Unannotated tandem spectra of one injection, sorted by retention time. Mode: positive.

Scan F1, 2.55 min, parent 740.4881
strong (>30%): 199.134
medium (5-30%): 535.916 200.132 225.146
weak (<5%): 227.165 593.222

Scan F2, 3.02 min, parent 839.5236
strong (>30%): 839.514 133.083
medium (5-30%): 418.182 492.299 499.155 477.150

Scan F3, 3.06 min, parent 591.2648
strong (>30%): 89.059 257.244 133.084 71.085 455.328 217.072
medium (5-30%): 459.246 495.396

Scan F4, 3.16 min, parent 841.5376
strong (>30%): 841.530
medium (5-30%): 341.307 267.178 176.135 773.506 523.052
weak (<5%): 501.257

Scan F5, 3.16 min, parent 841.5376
strong (>30%): 841.525
medium (5-30%): 507.289 616.379 569.401

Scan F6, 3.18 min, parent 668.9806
strong (>30%): 668.972 89.061
medium (5-30%): 133.086 659.956 265.163 307.261 221.137 228.144 71.085 660.459 321.760 177.113 117.089 587.395 614.482 485.138 320.748
weak (<5%): 651.942 315.181 272.268 252.172 660.954 587.302 316.298 175.097 421.802 161.119 526.431

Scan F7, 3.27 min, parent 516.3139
strong (>30%): 104.108 457.233 486.826 131.072 458.236 72.089
medium (5-30%): 190.120 417.118 200.145 111.078

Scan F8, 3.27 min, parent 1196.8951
strong (>30%): 1196.883 115.075 175.133
medium (5-30%): 291.215 101.096 1137.576 365.933

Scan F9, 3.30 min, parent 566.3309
strong (>30%): 104.105 507.246 105.111 87.043
medium (5-30%): 133.085 87.081 383.260 385.277 542.329 361.276

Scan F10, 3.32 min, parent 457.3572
strong (>30%): 325.211 97.065 227.203 89.059 380.168

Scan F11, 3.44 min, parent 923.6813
strong (>30%): 923.671
medium (5-30%): 133.083 139.149 87.043

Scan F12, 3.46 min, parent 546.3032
strong (>30%): 104.108 184.073
medium (5-30%): 60.081 529.360

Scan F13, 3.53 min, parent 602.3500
strong (>30%): 602.342
medium (5-30%): 520.330 518.320 543.269 544.266 342.309 437.210 393.300 89.059 438.197 86.095

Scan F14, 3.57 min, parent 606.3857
strong (>30%): 184.072 547.273
medium (5-30%): 165.093 547.223

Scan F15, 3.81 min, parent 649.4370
strong (>30%): 184.073 307.264
medium (5-30%): 133.085 124.999 649.434 89.058
weak (<5%): 496.341

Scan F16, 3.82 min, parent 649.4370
strong (>30%): 184.074 307.260 649.432
medium (5-30%): 135.118 486.240 633.457 566.952 569.533 289.254 351.291 95.087

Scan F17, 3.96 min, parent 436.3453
strong (>30%): 436.338
medium (5-30%): 436.205

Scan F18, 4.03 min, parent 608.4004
strong (>30%): 184.073
medium (5-30%): 608.394 145.083 151.076 309.284 177.113 529.885 219.214 133.086
weak (<5%): 381.043

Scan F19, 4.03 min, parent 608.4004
strong (>30%): 608.393 184.075
medium (5-30%): 567.276 348.765 417.298 457.334 266.177

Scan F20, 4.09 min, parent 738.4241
strong (>30%): 389.186
medium (5-30%): 389.087 307.259 555.350 185.071
weak (<5%): 519.940 438.371 373.216

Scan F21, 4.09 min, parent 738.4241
strong (>30%): 389.189
medium (5-30%): 441.239 679.342

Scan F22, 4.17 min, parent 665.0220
strong (>30%): 115.113 117.091
medium (5-30%): 173.155 657.004 422.351 118.092 389.182 368.267
weak (<5%): 559.420

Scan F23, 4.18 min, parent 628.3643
strong (>30%): 546.355 547.177
medium (5-30%): 568.336 89.058 356.065

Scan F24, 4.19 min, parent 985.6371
strong (>30%): 504.305
medium (5-30%): 461.264 99.079 250.110
weak (<5%): 901.416

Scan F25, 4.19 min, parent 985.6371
strong (>30%): 504.307
medium (5-30%): 914.030 976.708 613.748 505.312 772.456

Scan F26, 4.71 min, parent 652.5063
strong (>30%): 309.279 111.118
medium (5-30%): 386.238 87.040 189.990 101.061 199.134 333.166

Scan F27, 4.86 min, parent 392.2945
strong (>30%): 149.024 150.027
medium (5-30%): 71.086 167.032 168.036 280.159
weak (<5%): 151.028

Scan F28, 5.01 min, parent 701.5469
strong (>30%): 371.102 445.123 297.085 355.067 429.086
medium (5-30%): 221.081 89.059 223.062 494.392 281.049 667.164 149.045 301.159 133.086

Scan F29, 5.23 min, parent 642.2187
strong (>30%): 355.069
medium (5-30%): 577.126 237.079 519.143 372.099 607.491 369.263 223.064 371.096 607.359 607.187 313.272 495.403 357.947 281.058

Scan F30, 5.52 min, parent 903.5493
strong (>30%): 626.525 625.518
medium (5-30%): 627.522 93.070 149.129 84.090 344.265 461.358 393.300 644.521
weak (<5%): 249.220

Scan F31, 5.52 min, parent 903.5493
strong (>30%): 626.523 625.517
medium (5-30%): 340.296 339.284 394.300
weak (<5%): 326.254

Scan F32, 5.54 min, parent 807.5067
strong (>30%): 623.503
medium (5-30%): 482.320 109.100 725.438 393.242 267.210

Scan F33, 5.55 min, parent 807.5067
strong (>30%): 623.506
medium (5-30%): 164.004 627.863

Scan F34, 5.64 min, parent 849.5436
strong (>30%): 355.069 429.087 281.051
medium (5-30%): 667.471 371.101 791.464 73.047 445.119 341.012 149.043 223.063 267.000
weak (<5%): 577.124 790.440 487.215 325.180 503.109 221.083 146.984 297.083 357.106 645.486 184.073

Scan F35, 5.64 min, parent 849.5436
strong (>30%): 445.120 371.103 355.070 281.050 503.108
medium (5-30%): 223.063 791.462 519.139 429.089 667.468 815.218 149.045 341.021 374.001 799.180 577.121
weak (<5%): 86.095 324.986 849.556 109.102

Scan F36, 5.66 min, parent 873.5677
strong (>30%): 815.459 691.474 86.097
medium (5-30%): 613.520 146.981 81.072 767.788 327.285 343.265 67.056 125.000
weak (<5%): 487.214 105.068 546.294

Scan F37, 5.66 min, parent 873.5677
strong (>30%): 815.461 613.525 691.469 86.096
medium (5-30%): 159.115 614.512 873.579 803.466 146.984

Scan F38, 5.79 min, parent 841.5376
strong (>30%): 659.440 783.428 184.072
medium (5-30%): 781.460

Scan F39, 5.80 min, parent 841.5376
strong (>30%): 783.429
medium (5-30%): 804.544

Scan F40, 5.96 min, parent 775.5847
strong (>30%): 184.072 603.535
medium (5-30%): 677.545 565.058

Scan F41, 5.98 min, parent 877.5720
strong (>30%): 315.287 795.501 695.495 186.073
medium (5-30%): 184.078

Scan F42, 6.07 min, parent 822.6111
strong (>30%): 822.600 184.073
weak (<5%): 146.982 162.957 744.455 124.998 635.450 763.448 623.500 781.480 762.452

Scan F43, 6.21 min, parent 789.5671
strong (>30%): 649.522
medium (5-30%): 184.073 789.560 186.079
weak (<5%): 93.070 365.305 666.505 354.287

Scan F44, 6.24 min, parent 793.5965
strong (>30%): 184.073
medium (5-30%): 652.529 650.520 82.071 60.081 793.598 780.547 722.465 598.483 624.498
weak (<5%): 93.072

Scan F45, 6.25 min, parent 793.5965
strong (>30%): 793.593 184.072
medium (5-30%): 652.534 780.547 650.516 283.264
weak (<5%): 758.591

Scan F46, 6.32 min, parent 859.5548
strong (>30%): 184.073
medium (5-30%): 86.096 859.549 800.468 717.539
weak (<5%): 801.474

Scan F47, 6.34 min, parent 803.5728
strong (>30%): 663.535 163.144 97.062 184.071
medium (5-30%): 775.576 619.463

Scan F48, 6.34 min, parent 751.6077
strong (>30%): 184.074
medium (5-30%): 202.164 569.486
weak (<5%): 751.604 388.283 611.503 610.532 241.119

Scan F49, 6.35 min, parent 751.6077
strong (>30%): 184.072 92.057
medium (5-30%): 175.134 364.262 386.281

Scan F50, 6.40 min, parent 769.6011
strong (>30%): 184.073
medium (5-30%): 628.533 164.006 119.086 124.999
weak (<5%): 723.497 627.528 342.312 586.485 629.488 757.556 164.955 638.476 312.322 91.054 758.566 478.332 329.267 81.069

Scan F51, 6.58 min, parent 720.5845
strong (>30%): 184.073
medium (5-30%): 579.525 720.584 547.475 104.993 577.515 639.495

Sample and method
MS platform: 6560 Q-TOF LC/MS
Preparation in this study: Lipid extraction of zebrafish liver; LC-MS/MS on an Agilent 6560 ion mobility Q-TOF, MS2 acquisition of pooled QC samples.
Study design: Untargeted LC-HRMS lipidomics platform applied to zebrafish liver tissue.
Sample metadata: run type: pooled QC
Title: Lipidomics of zebrafish liver tissues
